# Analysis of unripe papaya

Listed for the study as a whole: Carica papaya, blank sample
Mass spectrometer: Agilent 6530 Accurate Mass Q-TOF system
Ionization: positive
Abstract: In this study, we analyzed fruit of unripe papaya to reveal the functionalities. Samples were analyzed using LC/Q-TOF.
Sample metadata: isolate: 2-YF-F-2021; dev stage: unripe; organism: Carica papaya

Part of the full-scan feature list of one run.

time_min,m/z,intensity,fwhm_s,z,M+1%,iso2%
37.69,924.015,2.4e3,21,-,-,-
37.69,408.309,1.8e3,5,-,-,-
37.70,572.440,1.6e3,3,-,-,-
37.76,274.273,2.1e3,21,-,-,-
37.76,218.211,1.9e3,2,-,-,-
37.76,408.315,1.7e3,6,-,-,-
37.76,228.195,1.7e3,6,-,-,-
37.77,506.371,1.3e3,20,-,-,-
37.79,694.141,2.3e3,21,-,-,-
37.81,218.211,1.6e3,2,-,-,-
37.82,427.377,2.1e3,24,-,-,-
37.82,408.314,1.9e3,1,-,-,-
37.82,924.014,2.1e3,3,-,-,-
37.82,239.129,1.9e3,12,-,-,-
37.83,748.038,1.6e3,13,-,-,-
37.83,246.242,1.3e3,21,-,-,-
37.83,141.113,1.2e3,10,-,-,-
37.83,393.205,1.5e3,2,-,-,-
37.84,368.424,2.0e3,25,-,-,-
37.84,484.383,2.6e3,54,-,-,-
37.85,274.274,1.9e3,5,-,-,-
37.85,424.282,1.3e3,13,-,-,-
37.86,284.294,1.4e3,3,-,-,-
37.86,393.206,1.4e3,5,-,-,-
37.86,158.964,1.4e3,9,-,-,-
37.87,239.126,1.6e3,2,-,-,-
37.88,656.509,1.8e3,18,-,-,-
37.89,660.484,1.3e3,5,1,53,-
37.90,391.286,1.7e3,9,-,-,-
37.91,239.130,1.6e3,3,-,-,-
37.92,163.075,2.2e3,13,-,-,-
37.92,638.607,1.5e3,18,-,-,-
37.97,239.128,1.9e3,10,-,-,-
37.99,226.179,1.3e3,13,-,-,-
38.01,158.964,1.4e3,2,-,-,-
38.01,694.141,2.1e3,21,-,-,-
38.03,424.359,1.2e3,18,-,-,-
38.04,408.310,2.0e3,13,-,-,-
38.04,142.099,1.2e3,4,-,-,-
38.07,424.356,1.3e3,3,-,-,-
38.07,660.488,1.2e3,6,-,-,-
38.11,391.287,1.6e3,5,-,-,-
38.14,158.963,1.5e3,7,-,-,-
38.15,308.276,1.2e3,3,-,-,-
38.18,352.305,1.9e3,18,-,-,-
38.18,218.210,2.0e3,17,-,-,-
38.19,424.279,1.3e3,1,-,-,-
38.20,748.037,1.9e3,21,-,-,-
38.20,142.098,1.3e3,5,-,-,-
38.20,226.179,1.2e3,9,-,-,-
38.22,408.311,2.1e3,3,-,-,-
38.22,616.461,2.1e3,20,1,31,-
38.23,239.128,1.6e3,16,-,-,-
38.23,228.195,1.3e3,35,-,-,-
38.24,638.605,1.3e3,7,-,-,-
38.24,246.243,1.3e3,5,-,-,-
38.28,638.604,1.3e3,7,-,-,-
38.29,572.435,2.1e3,10,-,-,-
38.29,158.964,1.8e3,21,-,-,-
38.31,408.310,1.9e3,4,-,-,-
38.32,616.456,2.1e3,17,-,-,-
38.32,399.324,1.7e3,7,-,-,-
38.33,396.330,1.9e3,3,-,-,-
38.35,368.424,1.5e3,20,-,-,-
38.35,424.281,1.3e3,11,-,-,-
38.36,694.141,1.9e3,21,-,-,-
38.36,417.339,1.4e3,4,-,-,-
38.37,163.075,1.8e3,15,-,-,-
38.38,444.394,1.3e3,1,-,-,-
38.40,239.126,1.6e3,2,-,-,-
38.40,424.359,1.3e3,17,-,-,-
38.42,246.241,1.4e3,10,-,-,-
38.42,142.098,1.4e3,25,-,-,-
38.42,228.196,1.2e3,2,-,-,-
38.49,246.244,1.3e3,3,-,-,-
38.50,924.015,2.5e3,21,-,-,-
38.50,239.130,1.4e3,6,-,-,-
38.50,274.273,2.1e3,21,-,-,-
38.52,163.077,1.4e3,2,-,-,-
38.52,628.193,1.2e3,5,-,-,-
38.53,396.332,2.6e3,20,-,-,-
38.53,572.435,1.8e3,15,-,-,-
38.56,274.274,2.0e3,5,-,-,-
38.58,218.211,1.7e3,4,-,-,-
38.58,616.463,1.6e3,22,-,-,-
38.59,158.964,1.7e3,21,-,-,-
38.60,239.128,1.7e3,9,-,-,-
38.62,218.209,1.5e3,1,-,-,-
38.64,408.310,2.0e3,19,-,-,-
38.67,396.331,2.0e3,4,-,-,-
38.68,158.962,1.3e3,2,-,-,-
38.69,163.075,2.2e3,24,-,-,-
38.70,368.427,1.3e3,8,-,-,-
38.72,239.129,1.7e3,18,-,-,-
38.72,484.384,2.2e3,31,-,-,-
38.73,488.394,1.8e3,9,-,-,-
38.74,274.273,2.2e3,12,-,-,-
38.75,218.210,2.0e3,15,-,-,-
38.76,368.421,1.2e3,2,-,-,-
38.78,572.433,2.1e3,29,-,-,-
38.78,488.395,1.7e3,7,-,-,-
38.78,424.360,1.3e3,3,-,-,-
38.79,142.098,1.3e3,36,-,-,-
38.82,424.280,1.4e3,4,-,-,-
38.87,694.143,2.1e3,4,-,-,-
38.87,748.038,1.7e3,21,-,-,-
38.87,246.242,1.4e3,21,-,-,-
38.87,424.358,1.4e3,13,-,-,-
38.88,488.390,1.2e3,3,-,-,-
38.89,424.281,1.2e3,1,-,-,-
38.94,274.273,2.1e3,12,-,-,-
38.94,408.310,1.8e3,2,-,-,-
38.94,246.242,1.3e3,12,-,-,-
38.99,408.309,2.0e3,11,-,-,-
39.00,427.376,2.0e3,13,-,-,-
39.00,616.464,1.5e3,7,-,-,-
39.01,158.963,1.5e3,21,-,-,-
39.02,440.357,2.5e3,212,-,-,-
39.04,572.435,1.9e3,12,1,45,-
39.04,616.466,1.5e3,4,-,-,-
39.04,218.210,1.6e3,9,-,-,-
39.06,688.501,1.2e3,4,-,-,-
39.08,239.130,1.7e3,11,-,-,-
39.09,748.038,1.7e3,21,-,-,-
39.10,688.496,1.4e3,5,-,-,-
39.14,616.461,1.5e3,5,-,-,-
39.14,396.334,2.0e3,3,-,-,-
39.16,352.305,1.7e3,26,-,-,-
39.20,694.140,2.1e3,21,-,-,-
39.21,218.211,1.9e3,17,-,-,-
39.23,141.113,1.3e3,14,-,-,-
39.23,274.274,1.9e3,3,-,-,-
39.24,924.014,2.2e3,21,-,-,-
39.25,408.309,2.1e3,6,-,-,-
39.26,572.428,1.9e3,1,-,-,-
39.27,616.464,1.8e3,26,-,-,-
39.31,218.211,2.0e3,4,-,-,-
39.31,427.377,2.0e3,32,-,-,-
39.33,274.273,2.1e3,21,-,-,-
39.33,424.281,1.3e3,8,-,-,-
39.33,408.309,2.1e3,16,-,-,-
39.34,396.331,2.4e3,102,-,-,-
39.34,246.243,1.3e3,7,-,-,-
39.34,158.963,1.8e3,21,-,-,-
39.35,391.284,1.9e3,75,-,-,-
39.36,142.098,1.3e3,23,-,-,-
39.37,748.037,1.7e3,21,-,-,-
39.39,612.504,1.2e3,2,-,-,-
39.44,568.475,1.3e3,4,-,-,-
39.48,572.435,2.0e3,23,-,-,-
39.48,502.408,1.6e3,10,-,-,-
39.49,484.383,2.1e3,24,-,-,-
39.50,924.014,2.1e3,21,-,-,-
39.54,246.241,1.6e3,11,-,-,-
39.54,352.305,1.6e3,18,-,-,-
39.57,694.141,2.1e3,21,-,-,-
39.59,239.130,1.6e3,10,-,-,-
39.61,424.283,1.2e3,3,-,-,-
39.62,480.424,1.5e3,7,-,-,-
39.62,502.406,1.5e3,6,-,-,-
39.64,484.384,2.1e3,9,-,-,-
39.66,408.312,1.8e3,2,-,-,-
39.67,436.397,1.3e3,8,-,-,-
39.73,408.313,1.5e3,2,-,-,-
39.74,424.282,1.2e3,10,-,-,-
39.74,246.242,1.5e3,4,-,-,-
39.75,572.436,1.7e3,29,-,-,-
39.76,115.086,2.7e3,15,-,-,-
39.76,239.129,1.9e3,7,-,-,-
39.76,158.964,1.7e3,9,-,-,-
39.77,748.037,1.9e3,21,-,-,-
39.78,246.243,1.5e3,6,-,-,-
39.79,142.098,1.2e3,6,-,-,-
39.84,239.133,1.7e3,3,-,-,-
39.84,528.411,2.1e3,79,-,-,-
39.84,616.461,1.3e3,11,-,-,-
39.86,142.097,1.3e3,16,-,-,-
39.93,239.129,1.5e3,11,-,-,-
39.96,924.014,2.1e3,20,-,-,-
40.00,484.384,2.0e3,20,-,-,-
40.00,352.305,1.6e3,11,-,-,-
40.03,246.242,1.5e3,9,-,-,-
40.03,274.273,2.0e3,4,-,-,-
40.05,408.312,1.7e3,2,-,-,-
40.05,239.127,1.3e3,3,-,-,-
40.11,239.127,1.5e3,2,-,-,-
40.13,239.130,1.3e3,7,-,-,-
40.14,424.285,1.4e3,4,-,-,-
40.15,484.384,2.0e3,19,-,-,-
40.15,408.310,1.9e3,13,-,-,-
40.15,616.463,1.5e3,14,-,-,-
40.16,274.273,1.6e3,3,-,-,-
40.17,440.359,2.1e3,3,1,27,-
40.17,158.963,1.6e3,21,-,-,-
40.18,607.291,1.7e3,9,-,-,-
40.18,352.306,1.3e3,13,-,-,-
40.18,142.100,1.3e3,3,-,-,-
40.19,924.016,2.3e3,21,-,-,-
40.19,616.463,1.4e3,2,-,-,-
40.21,163.075,1.5e3,18,-,-,-
